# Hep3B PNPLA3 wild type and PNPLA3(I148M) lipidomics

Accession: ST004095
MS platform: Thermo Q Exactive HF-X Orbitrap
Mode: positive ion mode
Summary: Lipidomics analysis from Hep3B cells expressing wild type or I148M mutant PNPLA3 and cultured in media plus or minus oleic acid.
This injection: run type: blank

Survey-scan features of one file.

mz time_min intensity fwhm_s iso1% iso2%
246.243 0.45 7.6e5 5 - -
760.577 0.45 6.6e5 7 42 -
776.572 0.45 5.6e5 10 51 -
834.614 0.45 4.9e5 9 42 -
371.101 0.45 3.9e5 7 - -
394.353 0.45 3.8e5 10 19 -
408.368 0.45 3.7e5 8 33 -
424.363 0.45 3.6e5 8 - -
335.219 0.45 3.4e5 5 - -
271.151 0.45 3.3e5 5 - -
554.175 0.45 3.1e5 6 58 -
251.200 0.45 2.7e5 7 - -
314.269 0.45 2.7e5 10 - -
420.332 0.45 2.6e5 6 - -
848.631 0.45 2.6e5 7 46 -
279.232 0.45 2.5e5 10 - -
255.195 0.45 2.5e5 6 - -
442.337 0.45 2.5e5 5 - -
269.211 0.45 2.4e5 9 - -
267.195 0.45 2.4e5 7 - -
237.185 0.45 2.4e5 8 - -
391.282 0.45 2.3e5 5 - -
282.279 0.45 2.2e5 10 - -
214.075 0.45 2.2e5 7 - -
230.248 0.45 2.2e5 17 - -
463.341 0.45 2.2e5 7 - -
293.210 0.45 2.1e5 5 - -
470.350 0.45 2.1e5 9 45 -
338.341 0.45 2.1e5 6 - -
521.504 0.45 2.0e5 5 - -
319.224 0.45 2.0e5 5 - -
630.478 0.45 2.0e5 7 - -
349.235 0.45 2.0e5 4 - -
380.337 0.45 1.9e5 9 - -
358.295 0.45 1.9e5 9 - -
307.225 0.45 1.9e5 7 - -
425.287 0.45 1.9e5 7 - -
399.250 0.45 1.8e5 6 - -
349.271 0.45 1.8e5 5 - -
321.240 0.45 1.7e5 5 - -
425.214 0.45 1.7e5 5 - -
528.410 0.45 1.6e5 7 - -
355.282 0.45 1.6e5 5 - -
321.204 0.45 1.6e5 5 - -
311.221 0.45 1.6e5 7 - -
344.243 0.45 1.5e5 5 - -
307.188 0.45 1.5e5 5 - -
398.363 0.45 1.5e5 6 - -
542.426 0.45 1.5e5 9 - -
922.666 0.45 1.5e5 6 - -
337.235 0.45 1.5e5 7 - -
325.273 0.45 1.5e5 5 - -
863.537 0.45 1.5e5 7 - -
302.305 0.46 6.1e5 13 - -
804.603 0.46 4.3e5 8 62 -
261.110 0.46 4.3e5 4 - -
820.598 0.46 4.1e5 7 50 -
271.226 0.46 2.9e5 4 - -
272.233 0.46 2.8e5 4 - -
878.640 0.46 2.7e5 7 53 -
295.227 0.46 2.6e5 10 - -
493.473 0.46 2.4e5 9 49 -
500.378 0.46 2.1e5 5 - -
318.300 0.46 2.0e5 14 - -
864.625 0.46 1.8e5 6 50 -
628.194 0.46 1.8e5 7 64 -
281.247 0.46 1.7e5 9 - -
448.337 0.46 1.6e5 9 67 -
283.227 0.46 1.6e5 9 - -
211.169 0.46 1.6e5 8 - -
572.436 0.46 1.5e5 7 - -
223.064 0.46 1.5e5 7 - -
341.267 0.46 1.5e5 9 - -
211.092 0.48 1.6e5 11 - -
362.326 0.49 1.8e5 5 - -
455.384 0.51 3.5e5 4 - -
453.369 0.51 1.9e5 7 - -
331.217 0.51 1.7e5 25 - -
616.462 0.51 1.6e5 11 - -
242.046 0.51 1.4e5 5 - -
246.101 0.53 3.5e5 10 - -
466.301 0.54 3.0e5 4 - -
271.003 0.54 2.6e5 5 - -
228.268 0.56 2.0e5 4 - -
547.071 0.59 4.8e5 19 27 43
508.996 0.59 2.0e5 33 - -
382.295 0.60 3.3e5 6 28 -
303.210 0.60 2.1e5 5 - -
409.342 0.60 1.8e5 6 35 -
343.295 0.62 1.5e5 4 - -
528.041 0.65 2.3e5 21 - -
668.421 0.66 2.0e5 5 - -
435.295 0.73 6.1e5 5 23 -
317.196 0.73 5.8e5 5 - -
473.251 0.73 4.5e5 5 27 -
479.332 0.73 4.2e5 5 - -
423.358 0.76 5.5e5 6 - -
464.985 0.82 4.4e5 13 - -
433.283 0.82 1.8e5 38 - -
284.207 0.82 1.6e5 16 - -
